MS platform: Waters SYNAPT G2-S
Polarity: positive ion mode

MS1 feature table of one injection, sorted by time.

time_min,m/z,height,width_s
4.01,191.932,4.6e2,48
4.01,291.866,3.1e2,32
4.01,165.922,2.5e2,28
4.01,229.859,1.6e2,41
4.06,269.911,9.4e2,172
4.06,197.916,7.7e2,81
4.06,112.967,5.0e2,40
4.06,219.930,4.5e2,84
4.06,279.864,4.2e2,141
4.06,830.749,3.4e2,60
4.06,263.906,2.4e2,16
4.06,101.959,2.2e2,101
4.06,168.918,2.1e2,28
4.06,273.854,2.1e2,64
4.06,149.954,2.0e2,23
4.14,435.256,9.8e2,35
4.14,241.884,6.6e2,124
4.14,116.977,5.0e2,32
4.14,275.889,3.5e2,89
4.14,173.931,2.9e2,180
4.14,133.064,2.0e2,32
4.14,173.963,1.6e2,21
4.14,189.937,1.6e2,25
4.14,210.942,1.5e2,36
4.20,365.105,6.2e2,129
4.20,138.964,5.2e2,99
4.20,381.078,4.4e2,185
4.20,193.930,4.1e2,64
4.20,110.009,3.9e2,88
4.20,225.912,3.8e2,144
4.20,258.887,3.2e2,60
4.20,182.964,1.9e2,35
4.28,549.183,3.1e3,12
4.28,158.962,1.5e3,212
4.28,223.907,5.8e2,180
4.28,214.918,4.5e2,109
4.28,365.100,3.5e2,43
4.28,310.936,2.8e2,112
4.28,140.962,2.4e2,28
4.28,100.933,2.0e2,64
4.28,128.972,1.9e2,23
4.28,797.746,1.5e2,25
4.34,111.969,7.7e2,177
4.34,449.235,3.8e2,41
4.34,182.059,3.7e2,88
4.34,116.971,3.5e2,20
4.34,124.088,2.9e2,23
4.34,134.942,2.6e2,40
4.39,256.123,3.2e3,25
4.39,286.051,2.5e3,16
4.39,277.102,1.6e3,20
4.39,253.106,7.4e2,20
4.39,289.058,4.5e2,20
4.47,195.099,2.2e3,21
4.47,257.136,1.3e3,23
4.47,301.076,5.5e2,36
4.47,118.066,5.4e2,32
4.47,309.167,4.9e2,25
4.47,225.111,3.1e2,33
4.47,375.197,2.7e2,48
4.53,479.282,7.4e2,35
4.53,157.891,2.6e2,40
4.53,183.922,1.6e2,60
4.61,102.955,6.5e2,33
4.61,135.992,6.4e2,101
4.61,177.902,4.3e2,129
4.61,243.898,2.8e2,104
4.61,234.865,2.7e2,35
4.67,149.907,7.1e2,84
4.67,245.878,3.0e2,76
4.75,156.890,1.3e3,84
4.75,209.940,6.8e2,109
4.75,242.890,5.9e2,48
4.75,771.795,4.4e2,15
4.75,288.920,4.0e2,48
4.75,100.511,3.4e2,51
4.75,237.940,3.0e2,28
4.75,133.975,2.5e2,23
4.75,116.952,2.4e2,44
4.75,105.954,2.2e2,56
4.75,168.926,1.8e2,40
4.81,269.135,1.9e3,23
4.81,273.167,8.8e2,16
4.81,782.785,5.5e2,41
4.81,307.860,5.2e2,96
4.81,213.889,4.9e2,68
4.81,331.885,4.6e2,137
4.81,833.248,4.5e2,33
4.81,287.918,3.6e2,107
4.81,197.908,3.3e2,23
4.81,164.924,2.7e2,25
4.81,219.055,2.3e2,31
4.81,194.929,2.0e2,53
4.86,140.994,7.3e2,28
4.86,185.117,4.0e2,33
4.86,266.914,3.8e2,152
4.86,367.826,2.3e2,51
4.86,140.961,2.2e2,40
4.86,121.957,2.0e2,33
4.86,104.955,1.8e2,33
